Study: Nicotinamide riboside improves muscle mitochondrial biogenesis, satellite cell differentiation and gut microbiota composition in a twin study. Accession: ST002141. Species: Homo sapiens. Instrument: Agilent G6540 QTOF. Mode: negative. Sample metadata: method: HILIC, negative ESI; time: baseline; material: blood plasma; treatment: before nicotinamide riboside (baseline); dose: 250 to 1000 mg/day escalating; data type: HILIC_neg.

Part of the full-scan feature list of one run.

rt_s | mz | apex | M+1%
303 | 468.995 | 1.0e3 | -
303 | 543.000 | 8.2e2 | -
304 | 372.993 | 9.6e2 | -
304 | 727.004 | 8.7e2 | -
304 | 424.992 | 1.1e3 | -
304 | 316.986 | 8.3e2 | -
305 | 378.997 | 1.0e3 | -
305 | 384.936 | 9.4e2 | -
305 | 711.002 | 8.4e2 | -
306 | 508.995 | 8.6e2 | -
306 | 256.986 | 8.3e2 | -
307 | 496.999 | 9.5e2 | -
309 | 555.001 | 9.0e2 | -
309 | 320.996 | 8.9e2 | -
309 | 604.994 | 8.4e2 | -
309 | 341.006 | 1.1e3 | -
309 | 450.999 | 9.3e2 | -
309 | 503.000 | 8.5e2 | -
309 | 531.000 | 8.5e2 | -
310 | 388.991 | 1.2e3 | -
310 | 573.000 | 1.0e3 | -
310 | 516.995 | 1.0e3 | -
310 | 453.001 | 9.6e2 | -
310 | 322.994 | 9.5e2 | -
310 | 578.997 | 9.3e2 | -
310 | 208.986 | 9.0e2 | -
310 | 481.000 | 8.3e2 | -
310 | 640.998 | 9.4e2 | -
310 | 549.001 | 9.1e2 | -
310 | 463.002 | 8.4e2 | -
310 | 616.995 | 8.3e2 | -
311 | 216.037 | 1.2e3 | -
311 | 504.996 | 1.1e3 | -
311 | 719.002 | 9.0e2 | -
312 | 250.994 | 1.2e3 | -
312 | 390.994 | 1.1e3 | -
312 | 458.993 | 1.0e3 | -
312 | 254.987 | 8.4e2 | -
312 | 847.001 | 8.2e2 | -
312 | 498.998 | 1.1e3 | -
312 | 566.999 | 1.1e3 | -
312 | 560.999 | 1.1e3 | -
312 | 356.992 | 1.1e3 | -
312 | 552.999 | 9.4e2 | -
312 | 297.001 | 9.2e2 | -
312 | 605.003 | 9.1e2 | -
312 | 647.003 | 8.4e2 | -
312 | 735.007 | 8.3e2 | -
313 | 130.992 | 1.3e3 | -
313 | 408.994 | 1.2e3 | -
313 | 394.985 | 1.2e3 | -
313 | 423.002 | 9.9e2 | -
313 | 532.999 | 9.8e2 | -
313 | 383.001 | 8.3e2 | -
313 | 392.995 | 9.3e2 | -
313 | 502.997 | 9.1e2 | -
313 | 588.993 | 8.5e2 | -
313 | 420.997 | 8.4e2 | -
313 | 304.997 | 8.2e2 | -
314 | 258.999 | 1.3e3 | -
314 | 422.998 | 1.1e3 | -
314 | 681.000 | 8.8e2 | -
314 | 526.997 | 8.6e2 | -
314 | 348.995 | 8.5e2 | -
314 | 568.999 | 8.4e2 | -
314 | 434.997 | 8.2e2 | -
315 | 338.996 | 1.2e3 | -
315 | 485.005 | 1.1e3 | -
315 | 476.988 | 1.1e3 | -
315 | 286.993 | 1.1e3 | -
315 | 384.029 | 9.6e2 | -
315 | 769.003 | 9.5e2 | -
315 | 336.992 | 9.4e2 | -
315 | 488.996 | 9.4e2 | -
315 | 524.996 | 9.2e2 | -
315 | 417.000 | 8.9e2 | -
315 | 460.993 | 8.5e2 | -
315 | 730.999 | 8.2e2 | -
315 | 302.988 | 8.2e2 | -
315 | 391.000 | 1.3e3 | -
315 | 344.987 | 1.2e3 | -
315 | 619.006 | 9.7e2 | -
315 | 661.000 | 9.5e2 | -
315 | 386.997 | 9.4e2 | -
315 | 535.001 | 9.1e2 | -
315 | 652.993 | 8.7e2 | -
315 | 685.002 | 8.7e2 | -
315 | 352.996 | 8.7e2 | -
315 | 222.999 | 8.6e2 | -
315 | 615.008 | 8.2e2 | -
316 | 240.992 | 1.2e3 | -
316 | 440.997 | 1.1e3 | -
316 | 295.053 | 1.1e3 | -
316 | 386.992 | 1.1e3 | -
316 | 350.992 | 1.0e3 | -
316 | 514.996 | 1.0e3 | -
316 | 614.998 | 9.9e2 | -
316 | 565.002 | 9.8e2 | -
316 | 464.994 | 9.7e2 | -
316 | 404.991 | 8.8e2 | -
316 | 380.992 | 8.5e2 | -
316 | 529.002 | 8.4e2 | -
316 | 540.995 | 1.2e3 | -
316 | 389.001 | 1.1e3 | -
316 | 262.992 | 1.1e3 | -
316 | 438.995 | 1.0e3 | -
316 | 412.995 | 1.0e3 | -
316 | 107.035 | 1.0e3 | -
316 | 180.974 | 9.9e2 | -
316 | 274.994 | 9.8e2 | -
316 | 306.994 | 9.6e2 | -
316 | 494.996 | 9.2e2 | -
316 | 689.005 | 8.6e2 | -
317 | 291.003 | 9.8e2 | -
317 | 292.987 | 9.8e2 | -
317 | 530.995 | 9.0e2 | -
317 | 561.005 | 8.3e2 | -
318 | 396.993 | 1.1e3 | -
318 | 449.000 | 1.0e3 | -
318 | 466.997 | 9.9e2 | -
318 | 320.998 | 8.8e2 | -
318 | 667.001 | 8.3e2 | -
318 | 687.004 | 8.2e2 | -
318 | 490.997 | 1.2e3 | -
318 | 338.990 | 1.1e3 | -
318 | 654.997 | 9.8e2 | -
318 | 482.997 | 9.7e2 | -
318 | 176.998 | 8.3e2 | -
318 | 733.002 | 8.3e2 | -
319 | 420.997 | 1.2e3 | -
319 | 314.991 | 1.0e3 | -
319 | 599.002 | 9.7e2 | -
319 | 506.993 | 9.5e2 | -
319 | 328.990 | 9.5e2 | -
319 | 242.988 | 9.3e2 | -
319 | 552.996 | 8.7e2 | -
319 | 699.004 | 8.4e2 | -
319 | 480.998 | 8.3e2 | -
319 | 596.999 | 8.2e2 | -
320 | 450.998 | 1.2e3 | -
320 | 242.052 | 1.1e3 | -
320 | 544.991 | 9.5e2 | -
320 | 589.001 | 8.3e2 | -
320 | 254.991 | 8.2e2 | -
320 | 414.997 | 1.1e3 | -
320 | 444.984 | 9.9e2 | -
320 | 285.083 | 9.1e2 | -
320 | 515.006 | 8.8e2 | -
321 | 464.999 | 1.1e3 | -
321 | 373.003 | 1.1e3 | -
321 | 416.992 | 9.8e2 | -
321 | 468.999 | 9.8e2 | -
321 | 403.001 | 9.4e2 | -
321 | 343.045 | 8.3e2 | -
321 | 304.991 | 1.0e3 | -
321 | 508.995 | 1.0e3 | -
321 | 555.000 | 1.0e3 | -
321 | 616.998 | 9.8e2 | -
321 | 637.005 | 9.7e2 | -
321 | 607.001 | 9.7e2 | -
321 | 519.001 | 9.5e2 | -
321 | 452.998 | 9.2e2 | -
322 | 574.999 | 1.0e3 | -
322 | 371.002 | 9.6e2 | -
322 | 435.003 | 9.5e2 | -
322 | 537.000 | 9.4e2 | -
323 | 500.995 | 1.1e3 | -
323 | 300.995 | 1.1e3 | -
323 | 376.993 | 9.2e2 | -
323 | 274.995 | 8.9e2 | -
323 | 723.002 | 8.7e2 | -
323 | 430.998 | 8.5e2 | -
323 | 587.003 | 8.4e2 | -
323 | 224.999 | 8.3e2 | -
323 | 529.005 | 8.3e2 | -
323 | 526.996 | 8.2e2 | -
323 | 252.994 | 1.1e3 | -
323 | 398.994 | 1.0e3 | -
323 | 623.000 | 9.7e2 | -
323 | 455.001 | 9.1e2 | -
323 | 392.987 | 8.4e2 | -
323 | 569.009 | 8.3e2 | -
324 | 192.991 | 1.2e3 | -
324 | 470.998 | 1.0e3 | -
324 | 475.002 | 9.3e2 | -
324 | 641.007 | 9.5e2 | -
324 | 572.995 | 8.9e2 | -
324 | 362.987 | 8.5e2 | -
324 | 332.998 | 8.4e2 | -
324 | 516.998 | 8.4e2 | -
324 | 494.993 | 8.3e2 | -
325 | 550.998 | 1.1e3 | -
325 | 542.999 | 9.6e2 | -
325 | 547.002 | 9.2e2 | -
325 | 181.061 | 8.8e2 | -
325 | 601.001 | 8.4e2 | -
326 | 306.999 | 1.2e3 | -
326 | 423.004 | 1.1e3 | -
326 | 406.996 | 9.9e2 | -
326 | 149.045 | 9.3e2 | -
